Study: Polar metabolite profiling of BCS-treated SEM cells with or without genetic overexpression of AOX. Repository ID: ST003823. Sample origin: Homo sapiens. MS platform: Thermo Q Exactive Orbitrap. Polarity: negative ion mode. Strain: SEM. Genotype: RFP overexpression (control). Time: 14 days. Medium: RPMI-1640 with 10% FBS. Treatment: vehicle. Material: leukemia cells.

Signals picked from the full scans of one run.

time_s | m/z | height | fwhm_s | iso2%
118 | 763.566 | 1.1e6 | 15 | 18
118 | 258.007 | 6.3e5 | 6 | -
118 | 185.155 | 5.9e5 | 12 | -
118 | 211.134 | 2.3e5 | 10 | -
118 | 861.619 | 2.1e5 | 10 | -
118 | 255.160 | 1.6e5 | 7 | -
118 | 761.551 | 1.4e5 | 7 | -
118 | 243.196 | 1.3e5 | 6 | -
118 | 515.990 | 1.2e5 | 8 | -
118 | 169.123 | 1.2e5 | 24 | -
118 | 257.176 | 1.2e5 | 4 | -
118 | 229.144 | 1.1e5 | 9 | -
118 | 504.976 | 9.8e4 | 6 | -
118 | 728.562 | 8.7e4 | 25 | -
118 | 236.105 | 7.8e4 | 16 | -
118 | 854.597 | 7.3e4 | 12 | -
118 | 823.588 | 7.1e4 | 21 | -
118 | 283.155 | 6.9e4 | 9 | -
118 | 253.217 | 6.8e4 | 10 | -
118 | 281.139 | 6.5e4 | 3 | -
120 | 376.973 | 3.0e5 | 9 | -
120 | 575.995 | 2.5e5 | 7 | -
120 | 270.171 | 1.1e5 | 7 | -
120 | 464.315 | 8.8e4 | 6 | -
120 | 251.165 | 7.5e4 | 12 | -
120 | 332.983 | 3.6e5 | 11 | -
120 | 213.149 | 3.2e5 | 12 | -
120 | 209.095 | 2.6e5 | 7 | -
120 | 253.144 | 2.3e5 | 9 | -
120 | 209.155 | 1.6e5 | 12 | -
120 | 752.560 | 1.0e5 | 19 | -
120 | 500.277 | 1.0e5 | 6 | -
120 | 215.129 | 1.0e5 | 12 | -
120 | 442.920 | 7.3e4 | 4 | -
120 | 483.169 | 6.8e4 | 4 | -
120 | 229.181 | 6.6e4 | 9 | -
121 | 226.181 | 3.8e5 | 9 | -
121 | 227.038 | 1.2e5 | 7 | -
121 | 354.962 | 4.8e5 | 9 | 49
121 | 262.064 | 3.5e5 | 7 | 36
121 | 480.309 | 1.9e5 | 8 | -
121 | 138.002 | 1.5e5 | 7 | -
121 | 240.160 | 1.1e5 | 7 | -
121 | 477.079 | 1.0e5 | 6 | -
121 | 307.212 | 9.7e4 | 7 | -
121 | 485.084 | 9.4e4 | 9 | -
121 | 288.994 | 7.6e4 | 6 | -
121 | 183.139 | 6.7e4 | 12 | -
121 | 395.020 | 6.4e4 | 9 | -
122 | 270.207 | 7.3e5 | 7 | -
122 | 498.289 | 6.8e5 | 9 | -
122 | 591.944 | 1.3e5 | 9 | 19
122 | 301.011 | 1.0e5 | 8 | -
123 | 212.012 | 1.1e6 | 7 | 35
123 | 584.358 | 3.5e5 | 10 | -
123 | 166.040 | 3.2e5 | 9 | -
123 | 482.254 | 2.1e5 | 17 | -
123 | 199.134 | 1.9e5 | 18 | -
123 | 153.092 | 1.5e5 | 10 | -
123 | 256.155 | 7.0e4 | 8 | -
124 | 257.981 | 4.1e5 | 3 | -
124 | 437.267 | 7.5e4 | 8 | -
124 | 201.113 | 5.2e5 | 10 | -
124 | 279.044 | 4.6e5 | 7 | -
124 | 221.082 | 3.4e5 | 6 | -
124 | 177.092 | 3.0e5 | 10 | -
124 | 149.010 | 2.8e5 | 9 | -
124 | 229.959 | 1.7e5 | 10 | -
124 | 149.097 | 1.7e5 | 12 | -
124 | 582.342 | 1.4e5 | 9 | -
124 | 74.007 | 1.4e5 | 6 | -
124 | 242.052 | 1.2e5 | 7 | -
124 | 303.947 | 1.2e5 | 6 | -
124 | 163.113 | 1.1e5 | 31 | -
124 | 255.113 | 9.9e4 | 8 | -
124 | 169.098 | 9.7e4 | 19 | -
124 | 125.097 | 9.5e4 | 10 | -
124 | 227.092 | 8.2e4 | 13 | -
124 | 167.108 | 7.5e4 | 15 | -
124 | 247.054 | 7.2e4 | 8 | -
124 | 287.223 | 7.1e4 | 10 | -
124 | 446.897 | 6.9e4 | 10 | -
124 | 126.011 | 6.9e4 | 6 | -
125 | 323.034 | 1.6e5 | 6 | -
125 | 471.069 | 1.4e5 | 9 | -
125 | 362.957 | 1.2e5 | 9 | -
125 | 272.186 | 6.5e4 | 10 | -
126 | 318.967 | 2.1e5 | 9 | -
126 | 556.327 | 2.1e5 | 9 | 7
126 | 215.165 | 1.4e5 | 9 | -
126 | 211.098 | 1.2e5 | 10 | -
126 | 249.170 | 1.1e5 | 10 | -
126 | 482.756 | 1.1e5 | 18 | -
126 | 316.040 | 8.5e4 | 10 | -
126 | 778.579 | 8.3e4 | 16 | -
126 | 241.108 | 7.3e4 | 12 | -
126 | 873.675 | 7.3e4 | 18 | -
126 | 113.061 | 6.6e4 | 19 | -
127 | 256.192 | 2.5e5 | 7 | -
127 | 344.027 | 4.3e5 | 7 | -
127 | 170.985 | 1.7e5 | 6 | -
127 | 227.129 | 1.1e5 | 15 | -
127 | 168.984 | 9.7e4 | 6 | -
127 | 263.023 | 9.2e4 | 6 | -
127 | 463.064 | 8.4e4 | 9 | -
127 | 334.033 | 7.9e4 | 6 | -
127 | 329.233 | 6.5e4 | 11 | -
127 | 389.126 | 6.5e4 | 9 | -
128 | 272.050 | 1.2e5 | 9 | -
128 | 284.049 | 7.5e4 | 6 | -
129 | 197.996 | 6.5e5 | 9 | 37
129 | 378.022 | 4.1e5 | 7 | -
129 | 214.181 | 2.3e5 | 7 | -
129 | 136.040 | 2.2e5 | 12 | -
129 | 214.018 | 1.8e5 | 7 | -
129 | 141.092 | 1.7e5 | 13 | -
129 | 151.010 | 1.3e5 | 9 | -
129 | 254.052 | 1.2e5 | 6 | -
129 | 465.018 | 1.0e5 | 7 | -
129 | 149.036 | 9.6e4 | 6 | -
129 | 318.056 | 9.0e4 | 6 | -
129 | 179.035 | 6.7e4 | 7 | -
129 | 239.140 | 6.5e4 | 24 | -
130 | 393.981 | 7.3e5 | 7 | -
130 | 302.060 | 6.1e5 | 9 | 5
130 | 272.062 | 3.8e5 | 7 | 25
130 | 224.039 | 3.0e5 | 6 | -
130 | 257.981 | 2.0e5 | 3 | -
130 | 438.991 | 1.0e5 | 11 | -
130 | 255.984 | 9.6e4 | 6 | -
130 | 457.265 | 7.4e4 | 6 | -
130 | 349.993 | 6.8e4 | 5 | -
130 | 346.050 | 1.3e6 | 9 | 3
130 | 185.118 | 2.6e5 | 18 | -
130 | 285.218 | 2.0e5 | 7 | -
130 | 213.023 | 1.8e5 | 6 | -
130 | 307.112 | 1.5e5 | 7 | -
130 | 268.028 | 1.4e5 | 6 | -
130 | 321.001 | 1.4e5 | 8 | -
130 | 349.991 | 1.1e5 | 6 | -
130 | 213.077 | 7.6e4 | 15 | -
130 | 197.118 | 7.6e4 | 12 | -
130 | 199.983 | 7.4e4 | 13 | -
130 | 225.113 | 7.1e4 | 11 | -
131 | 413.239 | 8.5e4 | 6 | -
132 | 182.038 | 5.4e5 | 9 | 33
132 | 184.017 | 2.3e5 | 7 | -
132 | 187.097 | 2.1e5 | 19 | -
132 | 268.072 | 1.9e5 | 6 | -
132 | 264.159 | 1.8e5 | 10 | -
132 | 517.988 | 1.3e5 | 9 | -
132 | 155.108 | 1.2e5 | 25 | -
132 | 289.932 | 1.2e5 | 7 | -
132 | 241.192 | 1.0e5 | 6 | -
132 | 233.039 | 8.8e4 | 7 | -
132 | 103.040 | 8.8e4 | 10 | -
132 | 260.493 | 8.1e4 | 7 | -
132 | 168.103 | 7.0e4 | 6 | -
133 | 448.307 | 7.5e5 | 7 | 5
133 | 295.898 | 4.6e5 | 8 | 33
133 | 413.063 | 3.7e5 | 7 | 9
133 | 322.073 | 2.3e5 | 7 | -
133 | 312.055 | 5.6e5 | 8 | 2
133 | 366.063 | 3.2e5 | 7 | 12
133 | 135.945 | 1.6e5 | 97 | -
133 | 369.213 | 1.1e5 | 7 | -
133 | 213.113 | 9.3e4 | 15 | -
133 | 145.123 | 8.4e4 | 15 | -
133 | 415.009 | 7.1e4 | 4 | -
134 | 268.064 | 1.8e5 | 9 | -
134 | 341.281 | 1.0e5 | 6 | -
135 | 170.028 | 5.5e5 | 10 | -
135 | 159.102 | 1.4e5 | 19 | -
135 | 536.043 | 1.1e5 | 6 | -
135 | 681.046 | 1.0e5 | 6 | -
135 | 154.051 | 9.5e4 | 6 | -
135 | 187.061 | 8.3e4 | 7 | -
135 | 154.026 | 8.1e4 | 7 | -
135 | 181.087 | 7.8e4 | 7 | -
135 | 423.060 | 7.3e4 | 4 | -
136 | 185.028 | 3.4e5 | 7 | -
136 | 178.999 | 2.7e5 | 16 | -
136 | 468.953 | 2.6e5 | 6 | -
136 | 145.087 | 2.4e5 | 9 | -
136 | 449.048 | 2.1e5 | 6 | -
136 | 514.284 | 1.6e5 | 7 | -
136 | 285.994 | 1.6e5 | 8 | -
136 | 175.097 | 1.4e5 | 6 | -
136 | 155.071 | 1.1e5 | 34 | -
136 | 287.991 | 8.3e4 | 6 | -
137 | 561.969 | 2.8e5 | 7 | 12
137 | 318.985 | 2.8e5 | 5 | -
137 | 355.224 | 7.5e4 | 6 | -
138 | 171.103 | 9.6e5 | 16 | -
138 | 207.012 | 8.5e5 | 7 | -
138 | 178.983 | 3.1e5 | 9 | -
138 | 150.020 | 2.4e5 | 6 | -
138 | 547.953 | 2.3e5 | 7 | -
138 | 148.987 | 2.0e5 | 9 | -
138 | 187.134 | 1.6e5 | 9 | -
138 | 185.112 | 1.5e5 | 66 | -
138 | 127.076 | 1.5e5 | 13 | -
138 | 221.999 | 1.2e5 | 3 | -
138 | 336.996 | 1.2e5 | 8 | -
138 | 111.045 | 1.0e5 | 9 | -
138 | 381.091 | 1.0e5 | 4 | -
138 | 149.991 | 9.3e4 | 6 | -
138 | 425.081 | 8.6e4 | 4 | -
138 | 231.124 | 8.1e4 | 4 | -
138 | 93.001 | 8.0e4 | 28 | -
138 | 113.024 | 7.5e4 | 24 | -
139 | 277.029 | 1.5e6 | 6 | 5
139 | 241.084 | 3.0e5 | 4 | -
139 | 281.160 | 1.5e5 | 4 | -
139 | 423.965 | 1.4e5 | 5 | -
139 | 285.125 | 9.1e4 | 4 | -
139 | 527.033 | 8.2e4 | 6 | -
139 | 350.045 | 6.4e4 | 6 | -
139 | 279.992 | 1.6e6 | 4 | 4
139 | 518.050 | 1.1e6 | 4 | 5
139 | 126.995 | 1.1e6 | 6 | -
139 | 206.004 | 1.0e6 | 6 | -
139 | 177.030 | 8.3e5 | 7 | -
139 | 197.012 | 6.6e5 | 6 | -
139 | 183.102 | 5.5e5 | 6 | -
139 | 157.087 | 5.5e5 | 9 | -
139 | 256.155 | 5.1e5 | 3 | -
139 | 443.037 | 4.2e5 | 4 | -
139 | 176.035 | 4.1e5 | 6 | -
139 | 237.124 | 3.9e5 | 27 | -
139 | 398.230 | 3.6e5 | 4 | -
139 | 199.007 | 3.2e5 | 14 | -
139 | 480.975 | 2.9e5 | 3 | 36
139 | 169.087 | 2.5e5 | 13 | -
139 | 312.996 | 2.4e5 | 7 | -
139 | 199.097 | 2.2e5 | 7 | -
139 | 163.076 | 2.1e5 | 18 | -
139 | 258.171 | 2.0e5 | 6 | -
139 | 545.973 | 2.0e5 | 4 | -
139 | 270.044 | 1.9e5 | 3 | -
139 | 219.023 | 1.9e5 | 6 | -
139 | 434.021 | 1.9e5 | 3 | -
139 | 334.050 | 1.7e5 | 4 | -
139 | 122.025 | 1.6e5 | 30 | -
139 | 254.697 | 1.6e5 | 3 | -
139 | 529.997 | 1.6e5 | 4 | -
139 | 232.024 | 1.5e5 | 3 | -
139 | 112.985 | 1.4e5 | 21 | -
139 | 302.990 | 1.3e5 | 4 | -
139 | 138.986 | 1.3e5 | 6 | -
139 | 154.087 | 1.3e5 | 6 | -
139 | 399.048 | 1.2e5 | 3 | -
139 | 198.990 | 1.1e5 | 30 | -
139 | 109.040 | 1.1e5 | 18 | -
139 | 173.082 | 1.1e5 | 47 | -
139 | 352.047 | 1.0e5 | 4 | -
139 | 110.991 | 7.5e4 | 10 | -
139 | 263.013 | 7.2e4 | 6 | -
139 | 185.987 | 7.2e4 | 38 | -
139 | 283.155 | 6.7e4 | 6 | -
140 | 461.040 | 1.0e6 | 6 | 5
140 | 515.980 | 1.0e6 | 4 | 6
140 | 490.880 | 4.1e5 | 3 | 22
140 | 475.110 | 3.1e5 | 3 | -
140 | 381.001 | 2.2e5 | 5 | -
140 | 424.991 | 2.0e5 | 4 | -
140 | 373.991 | 1.9e5 | 4 | -
140 | 421.017 | 1.8e5 | 5 | -
140 | 549.949 | 1.6e5 | 6 | -
140 | 435.032 | 1.3e5 | 6 | -
140 | 464.301 | 1.2e5 | 3 | -
140 | 526.165 | 9.8e4 | 3 | -
140 | 242.013 | 9.6e4 | 4 | -
140 | 385.033 | 8.1e4 | 5 | -
140 | 547.077 | 8.1e4 | 8 | -
140 | 257.175 | 6.6e4 | 6 | -
141 | 149.035 | 1.4e6 | 6 | -
141 | 214.145 | 1.3e6 | 6 | -
141 | 394.965 | 1.1e6 | 4 | 7
141 | 213.964 | 4.9e5 | 12 | -
141 | 173.118 | 4.4e5 | 7 | -
141 | 168.012 | 3.0e5 | 90 | -
141 | 185.082 | 2.6e5 | 12 | -
141 | 241.144 | 2.2e5 | 3 | -
141 | 143.071 | 2.1e5 | 80 | -
141 | 646.987 | 2.1e5 | 3 | -
141 | 131.071 | 2.0e5 | 14 | -
141 | 497.092 | 1.8e5 | 3 | -
141 | 259.033 | 1.6e5 | 6 | -
141 | 429.022 | 1.3e5 | 6 | -
141 | 73.029 | 1.3e5 | 89 | -
141 | 146.025 | 1.2e5 | 13 | -
141 | 362.994 | 1.2e5 | 4 | -
141 | 243.160 | 1.2e5 | 8 | -
141 | 215.092 | 1.1e5 | 16 | -
141 | 306.967 | 1.0e5 | 4 | -
141 | 229.023 | 9.0e4 | 4 | -
141 | 301.165 | 8.8e4 | 6 | -
141 | 339.156 | 8.2e4 | 6 | -
141 | 261.134 | 7.6e4 | 7 | -
142 | 325.165 | 9.3e4 | 5 | -
142 | 93.034 | 2.7e5 | 30 | -
142 | 742.955 | 8.3e4 | 8 | -
142 | 125.097 | 6.9e4 | 6 | -
144 | 178.927 | 1.1e5 | 12 | -
144 | 148.945 | 9.1e4 | 12 | -
144 | 200.129 | 7.1e4 | 11 | -
145 | 483.022 | 1.6e5 | 17 | -
145 | 75.009 | 1.3e6 | 43 | -
145 | 199.134 | 6.7e4 | 27 | -
147 | 178.984 | 3.0e5 | 15 | -
147 | 96.977 | 6.9e4 | 11 | -
148 | 159.066 | 1.1e5 | 36 | -
148 | 135.971 | 1.1e5 | 56 | -
150 | 148.987 | 2.2e5 | 17 | -
150 | 172.991 | 1.6e5 | 11 | -
150 | 137.024 | 1.6e5 | 20 | -
150 | 136.016 | 1.1e5 | 11 | -
150 | 148.945 | 1.0e5 | 9 | -
150 | 147.056 | 9.9e4 | 12 | -
151 | 151.040 | 3.9e5 | 47 | -
151 | 605.970 | 3.1e5 | 12 | -
151 | 213.186 | 9.2e4 | 62 | -
151 | 130.017 | 8.9e4 | 21 | -
153 | 171.012 | 1.2e5 | 15 | -
153 | 113.061 | 8.4e4 | 18 | -
153 | 183.995 | 7.9e4 | 8 | -
153 | 221.155 | 6.6e4 | 5 | -
153 | 100.985 | 6.5e4 | 11 | -
154 | 337.991 | 9.5e4 | 9 | -
154 | 182.987 | 6.3e5 | 14 | -
154 | 149.000 | 3.2e5 | 23 | -
154 | 128.035 | 2.7e5 | 106 | -
154 | 187.061 | 1.3e5 | 27 | -
154 | 398.970 | 9.2e4 | 11 | -
154 | 113.024 | 7.6e4 | 24 | -
154 | 163.077 | 6.6e4 | 6 | -
155 | 382.984 | 2.9e5 | 14 | -
156 | 248.973 | 7.0e5 | 82 | -
156 | 179.000 | 4.2e5 | 14 | -
156 | 178.984 | 4.1e5 | 21 | -
156 | 178.928 | 1.9e5 | 26 | -
156 | 383.976 | 1.7e5 | 12 | -
156 | 249.022 | 1.4e5 | 5 | -
156 | 257.981 | 1.0e5 | 4 | -
156 | 194.005 | 7.3e4 | 6 | -
156 | 241.119 | 6.7e4 | 4 | -
156 | 151.997 | 6.7e4 | 11 | -
157 | 162.993 | 1.4e5 | 57 | -
157 | 290.990 | 1.0e5 | 14 | -
157 | 151.000 | 9.1e4 | 11 | -
157 | 742.541 | 8.2e4 | 14 | -
157 | 123.045 | 7.3e4 | 14 | -
157 | 139.994 | 6.5e4 | 8 | -
159 | 178.999 | 3.2e5 | 21 | -
159 | 148.999 | 2.6e5 | 14 | -
159 | 92.021 | 1.7e5 | 38 | -
159 | 210.023 | 1.1e5 | 11 | -
159 | 150.997 | 9.6e4 | 21 | -
159 | 115.003 | 9.2e4 | 63 | -
159 | 145.014 | 8.2e4 | 24 | -
160 | 115.040 | 3.1e5 | 111 | -
160 | 148.987 | 1.9e5 | 6 | -
160 | 151.005 | 1.5e5 | 68 | -
160 | 170.991 | 1.1e5 | 26 | -
160 | 93.001 | 1.1e5 | 29 | -
160 | 200.002 | 1.0e5 | 14 | -
162 | 133.994 | 2.3e5 | 21 | -
162 | 165.997 | 2.3e5 | 75 | -
162 | 74.991 | 2.2e5 | 103 | -
162 | 222.971 | 1.3e5 | 53 | -
162 | 262.940 | 1.1e5 | 12 | -
162 | 178.976 | 7.1e4 | 11 | -
162 | 121.998 | 7.0e4 | 9 | -
163 | 413.942 | 1.9e5 | 18 | -
163 | 166.054 | 4.6e5 | 109 | -
163 | 83.014 | 2.8e5 | 12 | -
163 | 178.926 | 1.2e5 | 12 | -
163 | 389.986 | 1.0e5 | 17 | -
163 | 410.959 | 9.4e4 | 14 | -
163 | 84.009 | 8.7e4 | 24 | -
163 | 219.968 | 7.3e4 | 38 | -
165 | 261.937 | 1.2e6 | 15 | -
165 | 178.984 | 4.6e5 | 18 | -
165 | 310.002 | 2.8e5 | 11 | -
165 | 76.970 | 2.3e5 | 77 | -
165 | 192.067 | 2.0e5 | 33 | -
165 | 112.988 | 1.2e5 | 66 | -
165 | 118.041 | 9.0e4 | 38 | -
165 | 266.013 | 8.3e4 | 9 | -
165 | 109.040 | 8.0e4 | 27 | -
165 | 173.018 | 7.3e4 | 11 | -
165 | 337.979 | 6.6e4 | 19 | -
166 | 126.011 | 9.8e5 | 17 | 33
166 | 469.956 | 2.2e5 | 41 | -
166 | 384.963 | 1.4e5 | 11 | -
166 | 126.905 | 1.0e5 | 14 | -
166 | 500.920 | 1.0e5 | 41 | -
166 | 159.066 | 9.0e4 | 17 | -
166 | 103.040 | 7.9e4 | 14 | -
